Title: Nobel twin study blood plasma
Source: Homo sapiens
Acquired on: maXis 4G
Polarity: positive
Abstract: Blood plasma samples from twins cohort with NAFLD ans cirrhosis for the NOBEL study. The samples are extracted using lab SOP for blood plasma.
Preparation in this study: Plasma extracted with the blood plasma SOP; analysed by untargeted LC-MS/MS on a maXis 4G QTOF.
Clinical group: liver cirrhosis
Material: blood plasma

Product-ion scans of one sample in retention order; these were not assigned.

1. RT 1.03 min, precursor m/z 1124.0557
(181.0434,0.11) | (192.0697,0.12) | (201.1077,0.11) | (203.0517,1.00) | (204.0602,0.20) | (361.3833,0.11) | (620.0917,0.11) | (657.9501,0.12) | (693.4086,0.11) | (705.8243,0.11) | (883.4594,0.11) | (922.0273,0.23) | (943.9874,0.74) | (944.9957,0.25)

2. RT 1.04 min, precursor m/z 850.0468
(144.0222,0.06) | (149.9733,0.08) | (211.0541,0.06) | (227.9345,0.21) | (248.9142,0.08) | (318.2144,0.07) | (489.8288,0.07) | (635.9685,0.09) | (655.9863,0.07) | (675.9875,0.11) | (690.2216,0.06) | (808.0018,1.00) | (808.9962,0.19) | (850.0566,0.09)

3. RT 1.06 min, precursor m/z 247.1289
(118.0838,0.32) | (130.0497,0.29) | (141.9585,0.18) | (142.9981,0.13) | (150.0626,0.16) | (156.0990,0.11) | (169.1288,0.13) | (184.0968,0.24) | (189.0415,0.11) | (205.0649,0.15) | (211.1356,0.17) | (229.1273,0.16) | (229.1857,0.14) | (247.1310,1.00)

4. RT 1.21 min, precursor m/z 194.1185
(107.0471,0.18) | (109.0356,0.12) | (110.0701,0.09) | (118.9944,0.15) | (120.0442,0.12) | (134.0742,0.09) | (134.0957,0.15) | (135.0041,0.10) | (135.0430,0.35) | (137.0937,0.10) | (143.9663,0.11) | (160.9900,0.11) | (164.9828,0.18) | (194.1190,1.00)

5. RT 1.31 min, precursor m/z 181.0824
(97.9673,0.21) | (113.9639,0.22) | (119.0568,0.10) | (119.0840,0.18) | (122.0580,0.09) | (130.0257,0.10) | (137.0340,0.10) | (137.0826,0.09) | (141.9603,0.68) | (152.9611,0.09) | (155.0409,0.10) | (159.9679,1.00) | (163.9425,0.10) | (181.0790,0.30)

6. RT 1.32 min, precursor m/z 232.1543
(85.0259,0.14) | (128.9486,0.09) | (144.9923,0.08) | (150.9354,0.08) | (157.0916,0.10) | (157.9897,0.08) | (158.0659,0.08) | (159.0003,0.10) | (164.9694,0.08) | (175.1147,0.09) | (187.1141,0.08) | (191.0194,0.09) | (218.0706,0.10) | (232.1555,1.00)

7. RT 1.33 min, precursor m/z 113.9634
(85.0401,0.14) | (85.0620,0.09) | (90.9455,0.30) | (91.0224,0.04) | (97.0623,0.13) | (113.9628,1.00)

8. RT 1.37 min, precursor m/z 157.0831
(93.0618,0.11) | (105.0354,0.04) | (116.9784,0.09) | (125.0038,0.08) | (125.0648,0.09) | (134.0695,0.08) | (139.0403,0.07) | (149.0157,0.05) | (157.0838,1.00)

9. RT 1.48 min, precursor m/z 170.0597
(79.0556,0.05) | (81.0616,0.07) | (86.9930,0.05) | (88.0785,0.05) | (115.0532,0.12) | (123.0451,0.05) | (125.0667,0.07) | (126.0910,0.05) | (139.9858,0.05) | (142.0614,0.08) | (144.1010,0.06) | (154.0847,0.10) | (161.0884,0.06) | (170.0582,1.00)

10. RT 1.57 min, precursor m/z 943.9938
(226.0984,0.09) | (258.9803,0.08) | (400.9496,0.09) | (427.9932,0.09) | (442.9127,0.09) | (469.0076,0.10) | (477.0044,0.09) | (568.0377,0.10) | (716.5225,0.11) | (734.5307,0.09) | (750.0764,0.10) | (791.2141,0.09) | (940.1694,0.09) | (943.9966,1.00)

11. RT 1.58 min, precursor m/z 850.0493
(175.9864,0.08) | (245.9297,0.12) | (281.9752,0.06) | (319.9382,0.07) | (408.9819,0.07) | (450.0369,0.06) | (451.9547,0.09) | (563.9640,0.07) | (675.9393,0.07) | (708.4457,0.06) | (808.0046,1.00) | (809.0062,0.27) | (810.0014,0.06) | (850.0513,0.18)

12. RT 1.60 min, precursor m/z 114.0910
(97.0612,0.03) | (114.0907,1.00)

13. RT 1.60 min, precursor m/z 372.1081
(118.9636,0.03) | (121.0256,0.04) | (167.0720,0.09) | (168.0766,0.04) | (168.9612,0.02) | (192.0246,0.02) | (196.0260,0.02) | (196.0761,1.00) | (197.0771,0.15) | (210.0308,0.02) | (221.2291,0.02) | (243.0674,0.03) | (372.1104,0.55)

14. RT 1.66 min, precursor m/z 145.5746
(84.0426,0.80) | (84.9510,0.82) | (93.0364,0.92) | (104.0077,1.00) | (117.0712,0.67) | (122.0247,0.72) | (132.9633,1.00) | (143.0556,0.69)

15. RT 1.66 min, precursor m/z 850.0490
(175.0365,0.09) | (226.9128,0.12) | (232.9242,0.08) | (248.9174,0.08) | (249.9000,0.14) | (272.8315,0.09) | (309.9576,0.08) | (319.8375,0.08) | (319.9314,0.08) | (432.9253,0.08) | (563.9612,0.09) | (807.9975,1.00) | (809.0002,0.46) | (850.0435,0.37)

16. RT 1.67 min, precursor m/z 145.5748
(81.0664,0.82) | (83.0858,0.75) | (84.9587,0.75) | (86.0937,0.65) | (114.0205,0.73) | (115.9950,0.63) | (129.1003,1.00) | (141.0240,0.60)

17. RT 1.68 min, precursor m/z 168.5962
(82.0728,0.38) | (97.9107,0.51) | (109.0668,0.48) | (116.9668,0.45) | (124.0749,0.35) | (124.1154,0.30) | (151.0172,0.28) | (151.0748,0.48) | (151.8643,0.33) | (152.1020,0.40) | (160.0431,0.37) | (160.0901,1.00) | (163.0003,0.33) | (166.0947,0.34)

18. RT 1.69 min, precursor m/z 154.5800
(86.0976,0.25) | (90.9448,0.31) | (95.0858,0.30) | (98.9203,0.37) | (108.0410,0.31) | (109.0995,0.30) | (110.0695,0.30) | (111.0783,0.32) | (132.0450,0.37) | (146.0749,1.00) | (146.9188,0.38) | (147.0694,0.56) | (151.0183,0.28) | (152.0252,0.23)

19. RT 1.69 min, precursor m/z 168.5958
(104.9874,0.17) | (106.9913,0.22) | (118.9986,0.25) | (127.0402,0.13) | (130.0049,0.16) | (134.9452,0.48) | (144.0560,0.10) | (144.9702,0.12) | (146.0763,0.23) | (148.0240,0.28) | (151.0198,0.29) | (152.1069,0.44) | (160.0955,1.00)

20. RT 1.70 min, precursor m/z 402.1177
(103.0407,0.04) | (183.0708,0.06) | (196.0758,0.11) | (197.0804,0.06) | (198.0875,0.11) | (209.0814,0.16) | (210.0968,0.07) | (224.0672,0.04) | (226.0862,0.93) | (227.0893,0.10) | (229.0327,0.08) | (234.8779,0.03) | (310.0432,0.05) | (402.1171,1.00)

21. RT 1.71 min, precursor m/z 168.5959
(78.9271,0.52) | (84.9588,0.84) | (103.0309,0.55) | (109.0665,0.55) | (110.9764,0.40) | (114.0137,0.39) | (121.9725,0.35) | (124.0723,0.38) | (126.9906,0.34) | (146.0739,0.43) | (150.0533,0.51) | (152.1050,1.00) | (160.0914,0.65) | (167.0702,0.51)

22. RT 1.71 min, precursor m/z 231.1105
(84.9420,0.12) | (84.9592,0.12) | (102.9682,0.12) | (105.0328,0.11) | (111.0775,0.10) | (125.9878,0.15) | (126.0536,0.12) | (128.9439,0.12) | (144.0044,0.13) | (172.9593,0.12) | (173.0584,0.11) | (178.0618,0.13) | (212.0804,0.18) | (231.1092,1.00)

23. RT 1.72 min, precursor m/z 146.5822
(77.0376,0.38) | (86.0977,0.57) | (101.0221,0.60) | (117.0575,0.40) | (133.0686,1.00)

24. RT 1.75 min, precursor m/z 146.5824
(85.0399,0.44) | (104.0280,0.31) | (118.0580,0.31) | (120.0775,0.11) | (128.9522,0.31) | (129.0157,0.31) | (130.0470,1.00) | (137.0993,0.21)

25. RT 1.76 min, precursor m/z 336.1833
(102.0894,0.03) | (158.1508,0.06) | (164.0299,0.06) | (179.0364,0.11) | (191.0333,0.05) | (195.0071,0.03) | (227.1775,0.03) | (247.1012,0.43) | (248.1048,0.07) | (248.8532,0.06) | (248.9602,0.03) | (249.0952,0.09) | (254.0424,0.03) | (336.1854,1.00)

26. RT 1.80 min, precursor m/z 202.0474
(81.0671,0.04) | (91.0525,0.04) | (130.0631,0.04) | (132.0280,0.05) | (144.0977,0.05) | (145.0675,0.09) | (151.0592,0.08) | (159.9702,0.23) | (169.0284,0.04) | (169.0568,0.06) | (179.0571,0.04) | (183.0273,0.04) | (186.0757,0.05) | (202.0486,1.00)

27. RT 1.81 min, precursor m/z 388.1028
(166.0663,0.04) | (210.0911,0.11) | (212.0702,1.00) | (213.0733,0.18) | (214.0739,0.03) | (386.1245,0.20) | (388.1020,0.56)

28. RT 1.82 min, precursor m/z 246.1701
(84.9599,0.05) | (85.0275,0.25) | (85.0613,0.07) | (124.0822,0.04) | (146.0257,0.05) | (146.0554,0.04) | (166.0912,0.05) | (185.0382,0.04) | (187.0221,0.04) | (187.0951,0.14) | (215.0238,0.04) | (221.9777,0.07) | (227.1293,0.04) | (246.1711,1.00)

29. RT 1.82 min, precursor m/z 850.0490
(116.0677,0.09) | (185.9513,0.09) | (209.0905,0.11) | (228.9086,0.12) | (299.9308,0.10) | (309.0836,0.14) | (340.9203,0.10) | (346.9790,0.09) | (401.8857,0.11) | (617.0137,0.11) | (621.8976,0.10) | (675.9778,0.12) | (807.9947,1.00) | (850.0465,0.15)

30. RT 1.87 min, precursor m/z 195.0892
(85.0248,0.02) | (91.0532,0.07) | (108.0776,0.06) | (111.0752,0.02) | (122.0286,0.03) | (123.0414,0.02) | (135.0457,0.03) | (138.0651,0.33) | (176.0436,0.02) | (177.0795,0.02) | (179.0473,0.02) | (180.0590,0.04) | (184.0505,0.02) | (195.0901,1.00)

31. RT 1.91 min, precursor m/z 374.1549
(91.0540,0.13) | (92.0561,0.03) | (140.0681,0.05) | (196.0555,0.03) | (219.1168,0.04) | (226.0819,0.03) | (245.0595,0.04) | (246.0576,0.02) | (256.0970,1.00) | (257.1025,0.08) | (259.1077,0.05) | (263.0716,0.09) | (281.0769,0.03) | (361.1168,0.07)

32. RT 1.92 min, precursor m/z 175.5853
(98.0981,0.07) | (115.0732,0.05) | (131.1090,0.06) | (139.0654,0.08) | (144.0672,0.06) | (144.0997,0.04) | (152.0327,0.04) | (152.0489,0.06) | (152.8674,0.07) | (153.0499,0.06) | (153.0831,1.00) | (154.0622,0.04) | (154.0826,0.12) | (161.0650,0.04)

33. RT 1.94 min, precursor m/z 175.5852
(98.0967,0.29) | (112.1116,0.04) | (116.0727,0.05) | (119.0616,0.04) | (122.0210,0.04) | (135.0457,0.04) | (139.0659,0.09) | (143.0643,0.05) | (144.0669,0.05) | (151.0259,0.05) | (153.0833,1.00) | (154.0835,0.32) | (165.0076,0.09) | (174.0579,0.05)

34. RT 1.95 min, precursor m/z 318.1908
(85.0277,0.24) | (119.0006,0.17) | (151.0788,0.27) | (153.0360,0.15) | (157.0840,0.36) | (165.0115,0.20) | (184.9107,0.18) | (201.0280,0.21) | (227.1257,0.16) | (234.9947,0.15) | (236.0755,0.20) | (264.0328,0.20) | (316.2069,0.18) | (318.1953,1.00)

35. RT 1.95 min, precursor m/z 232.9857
(83.0837,0.09) | (130.0892,0.09) | (143.9952,0.16) | (153.0298,0.08) | (154.0356,0.09) | (156.9699,0.10) | (179.0856,0.05) | (199.0582,0.05) | (208.9746,0.09) | (232.9854,1.00)

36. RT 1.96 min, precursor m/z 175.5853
(98.0960,0.31) | (106.1437,0.04) | (115.0736,0.07) | (139.0654,0.09) | (145.0117,0.06) | (153.0842,1.00) | (158.0043,0.07) | (167.0164,0.04) | (170.0061,0.10)

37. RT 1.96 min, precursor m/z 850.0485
(163.0076,0.06) | (212.9171,0.06) | (232.9860,0.29) | (233.9934,0.07) | (245.9349,0.08) | (439.0190,0.09) | (442.9797,0.14) | (483.0956,0.06) | (523.9511,0.07) | (543.9621,0.10) | (563.9650,0.06) | (808.0010,1.00) | (809.0123,0.06) | (850.0522,0.26)

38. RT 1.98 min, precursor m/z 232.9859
(84.9588,0.06) | (125.9042,0.05) | (125.9361,0.11) | (132.8891,0.04) | (143.0847,0.06) | (143.9961,0.11) | (149.9837,0.06) | (153.0139,0.06) | (153.0334,0.14) | (174.9898,0.07) | (179.1091,0.05) | (181.1111,0.07) | (197.0140,0.05) | (232.9862,1.00)

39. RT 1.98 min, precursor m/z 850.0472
(226.9127,0.06) | (228.9134,0.05) | (232.9854,0.17) | (236.9592,0.07) | (245.9396,0.07) | (317.9412,0.04) | (442.9812,0.07) | (563.9734,0.04) | (660.0911,0.04) | (664.9839,0.04) | (675.9847,0.06) | (808.0042,1.00) | (809.0028,0.10) | (850.0483,0.18)

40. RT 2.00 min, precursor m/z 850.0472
(175.9860,0.04) | (176.9904,0.03) | (212.1304,0.03) | (232.9849,0.23) | (233.9892,0.06) | (319.9295,0.03) | (442.9769,0.06) | (473.1205,0.05) | (675.9768,0.08) | (693.9772,0.04) | (695.9875,0.05) | (808.0052,1.00) | (808.9980,0.08) | (850.0518,0.15)

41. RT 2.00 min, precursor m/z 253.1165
(77.0040,0.12) | (79.9482,0.08) | (130.0445,0.06) | (152.0686,0.13) | (171.0361,0.15) | (181.0866,0.11) | (193.1463,0.12) | (197.1137,0.10) | (206.9232,0.10) | (208.0744,0.23) | (209.1327,0.23) | (210.0928,1.00) | (210.9972,0.16) | (231.0372,0.08)

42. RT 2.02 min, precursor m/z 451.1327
(109.1029,0.12) | (146.1008,0.11) | (210.0960,0.22) | (211.0993,0.20) | (231.0009,0.11) | (231.1099,1.00) | (232.1112,0.50) | (255.1200,0.11) | (263.9457,0.19) | (275.1017,0.40) | (369.0034,0.11) | (372.9554,0.13) | (414.4076,0.19) | (451.1320,0.70)

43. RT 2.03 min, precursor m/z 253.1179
(91.0511,0.13) | (109.1039,0.12) | (128.0371,0.14) | (149.0614,0.16) | (180.0460,0.13) | (193.0823,0.16) | (194.1161,0.15) | (197.1291,0.12) | (209.1267,1.00) | (210.0986,0.19) | (214.9185,0.13) | (237.1010,0.17) | (241.0220,0.21) | (243.8777,0.18)

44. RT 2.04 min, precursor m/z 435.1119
(180.0810,0.20) | (209.0788,0.13) | (223.0437,0.08) | (302.0298,0.10) | (314.1109,0.08) | (329.0616,0.10) | (339.0961,0.14) | (372.0818,1.00) | (373.0843,0.26) | (374.0721,0.10) | (390.1086,0.08) | (417.1019,0.14) | (418.0958,0.08) | (435.1094,0.72)

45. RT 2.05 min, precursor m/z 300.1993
(115.0424,0.10) | (123.1160,0.09) | (126.0521,0.07) | (128.1054,0.06) | (129.0571,0.07) | (143.0965,0.10) | (147.0467,0.07) | (173.0169,0.09) | (184.1335,0.08) | (185.1284,0.06) | (193.1378,0.19) | (234.1622,0.07) | (250.1554,0.13) | (300.1991,1.00)

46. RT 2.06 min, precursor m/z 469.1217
(110.9748,0.11) | (171.8739,0.11) | (201.1159,0.11) | (223.0388,0.10) | (239.0989,0.12) | (265.0854,0.10) | (293.0870,1.00) | (294.0959,0.22) | (331.2084,0.13) | (334.8542,0.10) | (359.2467,0.10) | (406.8923,0.13) | (407.1454,0.10) | (469.1241,0.99)

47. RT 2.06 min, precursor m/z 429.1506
(91.0510,0.09) | (108.0777,0.12) | (190.0247,0.05) | (209.1289,1.00) | (210.1315,0.17) | (211.1324,0.08) | (213.9633,0.05) | (227.9780,0.04) | (246.0131,0.04) | (253.1214,0.50) | (323.0240,0.05) | (363.9900,0.05) | (370.1051,0.04) | (395.1452,0.04)

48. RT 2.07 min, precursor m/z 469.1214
(186.9800,0.07) | (196.0798,0.12) | (213.1188,0.07) | (246.9817,0.06) | (269.0700,0.07) | (275.0842,0.07) | (293.0365,0.06) | (293.0903,0.94) | (294.0887,0.16) | (344.9081,0.07) | (430.6638,0.07) | (451.2042,0.06) | (467.2202,0.07) | (469.1259,1.00)

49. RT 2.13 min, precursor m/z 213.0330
(77.0400,0.08) | (84.9590,0.15) | (120.0462,0.20) | (132.0431,0.29) | (149.0730,0.08) | (150.0567,0.69) | (154.8568,0.09) | (155.0847,0.11) | (156.9570,0.10) | (177.0918,0.10) | (184.9686,0.09) | (201.0319,0.08) | (211.0754,0.08) | (213.0342,1.00)

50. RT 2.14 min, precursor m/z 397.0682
(186.9906,0.03) | (197.0814,0.04) | (209.0845,0.04) | (224.0700,0.13) | (228.0674,0.06) | (235.0116,0.05) | (236.0226,0.04) | (277.0264,0.14) | (295.0381,0.05) | (314.0228,0.04) | (318.0040,0.04) | (335.1368,0.04) | (395.1830,0.05) | (397.0682,1.00)

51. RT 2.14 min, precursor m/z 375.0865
(85.0273,0.07) | (132.0444,0.19) | (150.0551,0.22) | (180.0795,0.25) | (181.0839,0.04) | (182.0997,0.07) | (192.0779,0.04) | (193.0864,0.11) | (213.0325,1.00) | (214.0367,0.06) | (215.0307,0.05) | (254.0956,0.05) | (313.0995,0.05) | (356.1054,0.13)

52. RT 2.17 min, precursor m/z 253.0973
(132.0447,0.26) | (167.0751,0.09) | (180.0790,0.07) | (182.0959,0.10) | (192.0782,0.07) | (208.0735,0.21) | (209.0837,0.09) | (210.0909,1.00) | (211.0949,0.12) | (212.0960,0.06) | (241.0131,0.08) | (250.0191,0.33) | (251.0169,0.06) | (253.0967,0.95)

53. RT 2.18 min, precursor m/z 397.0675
(132.0457,0.03) | (143.0292,0.05) | (176.0008,0.04) | (183.0742,0.03) | (196.0750,0.05) | (210.1105,0.40) | (211.1103,0.05) | (213.0647,0.03) | (224.0695,0.06) | (235.0148,0.09) | (244.0902,0.03) | (248.9957,0.04) | (277.0260,0.09) | (397.0676,1.00)

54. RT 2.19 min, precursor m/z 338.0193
(132.0447,0.85) | (133.0477,0.13) | (150.0537,0.20) | (157.9918,0.29) | (176.0020,0.18) | (194.0113,0.16) | (213.0322,0.26) | (241.0144,0.16) | (250.0182,1.00) | (250.9805,0.21) | (251.0165,0.18) | (268.9897,0.28) | (287.0002,0.31) | (305.0130,0.11)

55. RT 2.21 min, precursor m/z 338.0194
(132.0435,0.56) | (150.0543,0.09) | (157.9911,0.20) | (176.0022,0.18) | (194.0120,0.11) | (213.0330,0.26) | (241.0151,0.14) | (250.0175,1.00) | (250.9813,0.15) | (251.0128,0.09) | (268.9902,0.17) | (286.9995,0.21) | (305.0093,0.12) | (338.0173,0.07)

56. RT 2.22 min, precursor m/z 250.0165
(109.1001,0.08) | (132.0445,0.61) | (149.0685,0.07) | (150.0560,0.25) | (157.9906,0.35) | (176.0022,0.13) | (180.0799,0.16) | (190.0171,0.13) | (194.0139,0.15) | (195.0123,0.10) | (210.0911,1.00) | (212.0196,0.16) | (241.0176,0.17) | (250.0198,0.61)

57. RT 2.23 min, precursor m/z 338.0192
(132.0438,0.76) | (150.0543,0.19) | (157.9913,0.22) | (176.0004,0.15) | (194.0116,0.18) | (212.0220,0.10) | (213.0339,0.39) | (241.0123,0.20) | (250.0170,1.00) | (250.9790,0.15) | (251.0180,0.13) | (268.9915,0.16) | (287.0021,0.41) | (305.0094,0.09)

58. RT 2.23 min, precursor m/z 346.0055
(104.0488,0.09) | (132.0445,0.52) | (149.0744,0.10) | (150.0548,0.30) | (173.9628,0.09) | (191.9746,0.37) | (201.9706,0.12) | (209.9835,0.24) | (213.0322,1.00) | (215.0279,0.11) | (239.9923,0.15) | (248.9973,0.77) | (284.9621,0.23) | (302.9748,0.36)

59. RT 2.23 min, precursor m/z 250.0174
(104.0467,0.18) | (132.0445,1.00) | (150.0576,0.19) | (157.9895,0.41) | (172.0094,0.18) | (176.0035,0.18) | (194.0178,0.14) | (204.9827,0.09) | (209.9886,0.15) | (210.0929,0.22) | (212.0296,0.10) | (239.9973,0.12) | (241.0103,0.17) | (250.0168,0.84)

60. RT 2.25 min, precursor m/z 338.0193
(132.0443,0.49) | (133.0498,0.09) | (150.0540,0.12) | (157.9920,0.19) | (176.0021,0.17) | (194.0131,0.14) | (212.0261,0.05) | (213.0320,0.23) | (241.0116,0.19) | (250.0170,1.00) | (250.9806,0.10) | (268.9894,0.15) | (287.0010,0.34) | (305.0100,0.10)

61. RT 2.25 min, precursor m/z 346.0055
(132.0439,0.92) | (133.0469,0.12) | (150.0537,0.49) | (151.0601,0.11) | (173.9658,0.13) | (191.9748,0.46) | (209.9841,0.30) | (213.0335,1.00) | (214.0374,0.13) | (248.9961,0.78) | (249.9978,0.13) | (283.9829,0.11) | (284.9630,0.20) | (302.9755,0.17)

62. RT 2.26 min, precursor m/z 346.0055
(132.0446,0.81) | (133.0469,0.12) | (149.0709,0.10) | (150.0538,0.39) | (191.9738,0.27) | (201.9706,0.24) | (209.9820,0.30) | (213.0328,1.00) | (214.0358,0.13) | (239.9887,0.16) | (249.0002,0.40) | (249.9965,0.10) | (284.9630,0.16) | (302.9737,0.41)

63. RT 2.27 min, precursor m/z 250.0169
(84.9570,0.09) | (104.0513,0.13) | (132.0418,1.00) | (150.0550,0.33) | (157.9859,0.16) | (176.0022,0.51) | (189.9644,0.11) | (194.0139,0.19) | (208.0238,0.11) | (210.0931,0.11) | (212.0169,0.17) | (227.9918,0.12) | (241.0143,0.40) | (250.0172,0.65)

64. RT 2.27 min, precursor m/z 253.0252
(97.0624,0.06) | (104.0477,0.16) | (132.0443,1.00) | (150.0568,0.15) | (157.9904,0.27) | (175.9965,0.11) | (194.0138,0.24) | (196.0332,0.08) | (212.0225,0.19) | (213.0289,0.09) | (241.0109,0.46) | (250.0169,0.82) | (250.9767,0.09) | (251.0155,0.08)

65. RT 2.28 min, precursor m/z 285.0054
(117.0562,0.29) | (143.0722,0.22) | (144.0419,0.08) | (144.0753,0.07) | (158.0859,0.15) | (187.0636,0.12) | (223.9699,0.32) | (224.9681,0.08) | (225.9682,0.64) | (265.9785,0.19) | (266.9885,0.16) | (267.9801,1.00) | (268.9853,0.10) | (285.0066,0.19)

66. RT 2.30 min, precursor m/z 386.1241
(113.0218,0.08) | (180.0795,0.25) | (192.0816,0.10) | (194.1078,0.08) | (201.0738,0.13) | (208.0767,0.09) | (210.0926,0.56) | (221.9900,0.10) | (227.0636,0.11) | (273.1801,0.09) | (274.9132,0.09) | (319.9765,0.09) | (357.2359,0.13) | (386.1270,1.00)

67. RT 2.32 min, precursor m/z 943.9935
(237.1169,0.14) | (247.0933,0.12) | (256.9862,0.11) | (363.0532,0.11) | (414.9818,0.15) | (440.4984,0.11) | (443.0152,0.12) | (456.9622,0.11) | (567.9044,0.14) | (713.5450,0.12) | (748.8602,0.15) | (859.4145,0.11) | (901.9918,0.12) | (944.0027,1.00)

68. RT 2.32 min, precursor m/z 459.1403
(159.0265,0.06) | (197.0863,0.23) | (208.0757,0.10) | (210.0904,0.05) | (225.0799,0.22) | (226.0813,0.07) | (238.0849,0.26) | (239.0869,0.07) | (240.1015,0.33) | (241.1049,0.10) | (283.1082,1.00) | (284.1111,0.30) | (285.1269,0.07) | (459.1342,0.08)

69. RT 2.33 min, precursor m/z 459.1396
(167.0710,0.03) | (180.0775,0.03) | (197.0816,0.06) | (208.0770,0.04) | (225.0761,0.10) | (226.0762,0.03) | (238.0865,0.18) | (239.0888,0.04) | (240.1009,0.30) | (241.1016,0.03) | (283.1083,1.00) | (284.1120,0.20) | (285.1188,0.06) | (459.1407,0.10)

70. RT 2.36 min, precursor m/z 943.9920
(142.0179,0.24) | (273.1192,1.00) | (307.0979,0.18) | (323.0704,0.23) | (325.0706,0.30) | (440.9648,0.15) | (442.9907,0.17) | (445.0254,0.22) | (446.9987,0.25) | (541.6332,0.16) | (677.8948,0.17) | (680.0220,0.21) | (881.3823,0.16) | (943.9905,0.61)

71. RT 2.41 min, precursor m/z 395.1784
(91.0540,0.11) | (124.0073,0.04) | (142.0166,0.03) | (254.0982,0.03) | (257.0604,0.02) | (270.1132,1.00) | (271.1158,0.05) | (275.0707,0.02) | (279.1193,0.03) | (307.0964,0.04) | (385.1172,0.03)

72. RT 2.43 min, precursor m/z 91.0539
(91.0539,1.00)

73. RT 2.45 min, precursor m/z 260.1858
(85.0280,0.55) | (140.9578,0.15) | (144.1031,0.10) | (144.9994,0.07) | (161.0039,0.07) | (173.0407,0.35) | (180.0801,0.13) | (188.1132,0.07) | (201.1208,0.13) | (210.0936,0.09) | (214.1334,0.14) | (221.1247,0.07) | (244.8758,0.08) | (260.1874,1.00)

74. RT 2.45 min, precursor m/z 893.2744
(180.0818,0.61) | (181.0857,0.12) | (182.0939,0.11) | (210.0908,0.42) | (236.0697,0.20) | (237.0746,0.10) | (253.0969,1.00) | (254.0893,0.20) | (255.0872,0.06) | (271.1068,0.09) | (272.1091,0.07) | (273.1219,0.06) | (447.1403,0.43) | (448.1530,0.06)

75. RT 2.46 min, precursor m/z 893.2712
(180.0815,0.34) | (181.0862,0.05) | (182.0956,0.11) | (208.0738,0.02) | (210.0910,0.43) | (211.0961,0.08) | (236.0707,0.23) | (237.0746,0.03) | (253.0974,1.00) | (254.0999,0.14) | (255.0824,0.02) | (271.1075,0.04) | (447.1419,0.29) | (448.1367,0.04)

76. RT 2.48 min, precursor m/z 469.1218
(179.0682,0.03) | (180.0822,0.08) | (181.0803,0.02) | (210.0923,0.04) | (253.0943,0.02) | (273.1226,0.16) | (274.1304,0.02) | (281.0699,0.02) | (290.0811,0.08) | (291.0799,0.02) | (293.0897,0.91) | (294.0944,0.20) | (327.0698,0.03) | (469.1218,1.00)

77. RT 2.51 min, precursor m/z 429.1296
(165.0718,0.04) | (180.0824,0.05) | (182.0964,0.03) | (197.0171,0.04) | (208.0772,0.15) | (209.0841,0.09) | (210.0908,0.47) | (211.0931,0.07) | (236.0646,0.03) | (253.0984,1.00) | (254.1040,0.21) | (334.0135,0.03) | (385.1238,0.04) | (429.1353,0.22)

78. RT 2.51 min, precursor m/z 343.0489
(147.0839,0.14) | (149.0089,0.14) | (165.0236,0.14) | (199.1440,0.11) | (209.0123,0.62) | (211.0992,0.13) | (241.0292,0.17) | (245.0312,0.23) | (301.0738,0.12) | (303.0353,0.13) | (305.0594,0.12) | (334.6970,0.11) | (341.1574,0.29) | (343.0475,1.00)

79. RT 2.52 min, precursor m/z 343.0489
(104.0509,0.16) | (119.0847,0.18) | (132.9927,0.17) | (143.0441,0.20) | (148.0795,0.20) | (165.0853,0.18) | (191.0002,0.36) | (204.0183,0.17) | (209.0119,0.22) | (215.0286,0.19) | (227.0217,0.74) | (245.0356,0.55) | (285.0186,0.19) | (343.0482,1.00)

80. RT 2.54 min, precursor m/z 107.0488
(77.0304,0.09) | (79.0522,0.09) | (81.0335,0.11) | (91.0534,0.09) | (95.0479,0.07) | (107.0508,1.00)

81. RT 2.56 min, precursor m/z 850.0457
(185.9491,0.08) | (198.0953,0.08) | (212.9152,0.08) | (245.9375,0.10) | (421.8228,0.08) | (550.8785,0.08) | (554.2935,0.08) | (605.5407,0.08) | (617.4465,0.11) | (679.0994,0.09) | (807.9318,0.13) | (807.9987,1.00) | (809.0028,0.26) | (850.0465,0.31)

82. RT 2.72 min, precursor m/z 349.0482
(180.0816,1.00) | (181.0829,0.38) | (185.0572,0.13) | (188.0765,0.11) | (196.0731,0.17) | (223.0848,0.14) | (226.0846,0.31) | (227.0886,0.20) | (246.9824,0.15) | (265.9492,0.11) | (283.0868,0.10) | (306.0469,0.18) | (315.9304,0.11) | (349.0449,0.30)

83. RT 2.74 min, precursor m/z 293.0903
(81.0661,0.14) | (155.0400,0.14) | (156.1016,0.14) | (158.9990,0.14) | (165.0054,0.17) | (180.0807,0.20) | (182.1013,0.19) | (189.1323,0.17) | (194.0453,0.17) | (210.0993,0.19) | (217.1259,0.17) | (238.9131,0.18) | (253.0628,0.14) | (293.0922,1.00)

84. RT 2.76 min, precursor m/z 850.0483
(173.1003,0.08) | (178.0579,0.07) | (197.0953,0.07) | (226.1193,0.07) | (236.9580,0.08) | (308.1675,0.08) | (396.9930,0.07) | (416.9991,0.07) | (675.9733,0.13) | (694.9921,0.08) | (730.0425,0.07) | (807.9984,1.00) | (809.0283,0.11) | (850.0570,0.11)

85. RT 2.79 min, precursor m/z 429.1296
(178.0652,0.03) | (180.0787,0.23) | (182.0916,0.07) | (183.0971,0.04) | (209.0863,0.03) | (210.0917,0.93) | (211.0942,0.06) | (236.0723,0.05) | (253.0406,0.03) | (253.0978,1.00) | (254.0323,0.03) | (254.0975,0.16) | (295.1183,0.03) | (357.2403,0.03)

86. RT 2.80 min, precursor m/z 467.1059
(86.0962,0.80) | (110.0688,0.12) | (132.1002,0.42) | (159.0949,0.27) | (165.0738,0.14) | (169.0796,0.22) | (195.0886,0.14) | (291.0757,1.00) | (292.0779,0.19) | (296.1509,0.18) | (324.1455,0.19) | (397.1870,0.27) | (406.1874,0.11) | (467.1116,0.57)

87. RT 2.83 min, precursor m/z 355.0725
(143.0909,0.20) | (145.0511,0.09) | (159.0658,0.10) | (180.0813,0.18) | (181.0875,0.14) | (202.1066,0.17) | (250.1549,0.44) | (259.0870,0.12) | (274.9732,0.07) | (275.0793,0.49) | (277.0307,0.12) | (292.9928,0.11) | (329.9633,0.08) | (355.0725,1.00)

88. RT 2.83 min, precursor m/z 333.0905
(85.0297,0.09) | (167.0722,0.09) | (180.0792,1.00) | (181.0835,0.43) | (182.0934,0.15) | (193.0895,0.21) | (210.0893,0.57) | (211.0926,0.18) | (236.0749,0.13) | (236.0919,0.13) | (237.0811,0.09) | (253.0981,0.66) | (254.0825,0.30) | (333.0909,0.27)

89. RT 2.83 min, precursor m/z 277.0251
(132.0433,0.08) | (149.0246,0.08) | (181.0988,0.07) | (207.0384,0.07) | (211.9949,0.09) | (217.9686,0.09) | (222.1377,0.08) | (235.0250,0.06) | (235.1028,0.08) | (241.1122,0.07) | (252.9728,0.07) | (273.1377,0.08) | (275.2456,0.06) | (277.0242,1.00)

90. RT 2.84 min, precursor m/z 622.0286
(167.9391,0.03) | (212.9143,0.03) | (225.9278,0.03) | (245.9381,0.06) | (285.9474,0.03) | (310.9930,0.03) | (331.9487,0.03) | (391.9824,0.03) | (393.9703,0.03) | (475.9958,0.04) | (477.9895,0.05) | (540.0002,0.10) | (558.0201,0.03) | (622.0296,1.00)

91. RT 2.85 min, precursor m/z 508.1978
(192.1116,0.29) | (213.1080,0.10) | (317.1524,0.08) | (322.0255,0.13) | (330.1270,0.09) | (332.1669,1.00) | (333.1681,0.22) | (406.1534,0.10) | (437.2725,0.14) | (469.1346,0.11) | (477.0615,0.10) | (505.0754,0.11) | (506.2027,0.09) | (508.1935,0.34)
